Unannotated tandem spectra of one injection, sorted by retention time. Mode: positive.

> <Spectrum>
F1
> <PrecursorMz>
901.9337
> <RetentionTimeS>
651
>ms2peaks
    577.525  7
    580.549  7
    599.509  11
    600.506  16
    601.520  58
    602.521  100
    603.539  48
    604.537  63
    628.526  13
    884.772  23

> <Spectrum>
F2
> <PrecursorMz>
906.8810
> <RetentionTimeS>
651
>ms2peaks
    577.517  30
    603.535  19
    604.538  60
    605.544  85
    606.553  72
    607.558  100
    608.568  14
    609.573  16
    633.577  30
    889.815  7

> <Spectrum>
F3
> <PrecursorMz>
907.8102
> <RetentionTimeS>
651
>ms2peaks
    59.063  18
    577.518  28
    578.521  49
    604.537  32
    605.538  77
    606.548  92
    607.558  100
    608.563  99
    633.579  26
    634.582  51

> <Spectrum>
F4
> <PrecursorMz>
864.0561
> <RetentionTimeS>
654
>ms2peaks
    563.537  47
    564.543  99
    577.518  13
    578.525  24
    589.555  42
    590.557  100
    846.796  27

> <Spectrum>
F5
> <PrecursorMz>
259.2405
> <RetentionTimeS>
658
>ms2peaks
    88.114  6
    93.071  11
    95.089  9
    98.974  20
    98.980  6
    117.069  6
    158.009  93
    199.038  8
    199.052  5
    259.242  100

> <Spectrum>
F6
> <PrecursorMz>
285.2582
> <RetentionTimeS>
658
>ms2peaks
    123.076  38
    142.086  26
    155.031  70
    165.008  44
    181.009  33
    184.139  47
    225.043  26
    226.995  100
    229.098  39
    267.190  64

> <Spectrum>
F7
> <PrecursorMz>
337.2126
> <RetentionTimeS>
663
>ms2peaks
    59.063  100
    254.189  4
    279.092  5
    337.216  43

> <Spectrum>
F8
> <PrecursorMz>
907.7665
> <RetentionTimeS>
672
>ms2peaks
    578.522  2
    605.541  9
    606.552  16
    607.564  7
    608.568  9
    625.496  1
    634.578  4
    635.597  1
    904.917  1
    907.771  100

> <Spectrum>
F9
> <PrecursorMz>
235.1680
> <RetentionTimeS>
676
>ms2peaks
    57.074  2
    67.058  1
    81.073  1
    98.976  2
    179.101  11
    235.170  100

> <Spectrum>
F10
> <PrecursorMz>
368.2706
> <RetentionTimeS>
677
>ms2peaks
    88.113  95
    89.116  65
    90.117  9
    368.266  100

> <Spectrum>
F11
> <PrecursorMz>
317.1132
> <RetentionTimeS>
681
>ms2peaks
    88.115  2
    128.950  2
    137.098  2
    248.960  4
    256.956  3
    256.969  2
    256.985  2
    257.255  2
    300.258  3
    317.115  100

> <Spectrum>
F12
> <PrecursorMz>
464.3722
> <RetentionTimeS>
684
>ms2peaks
    74.098  53
    88.112  4
    343.033  4
    429.089  4
    431.096  4
    447.119  13
    447.346  3
    447.403  3
    447.495  8
    464.377  100

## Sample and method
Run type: pooled QC
Method: positive mode QTOF
Title: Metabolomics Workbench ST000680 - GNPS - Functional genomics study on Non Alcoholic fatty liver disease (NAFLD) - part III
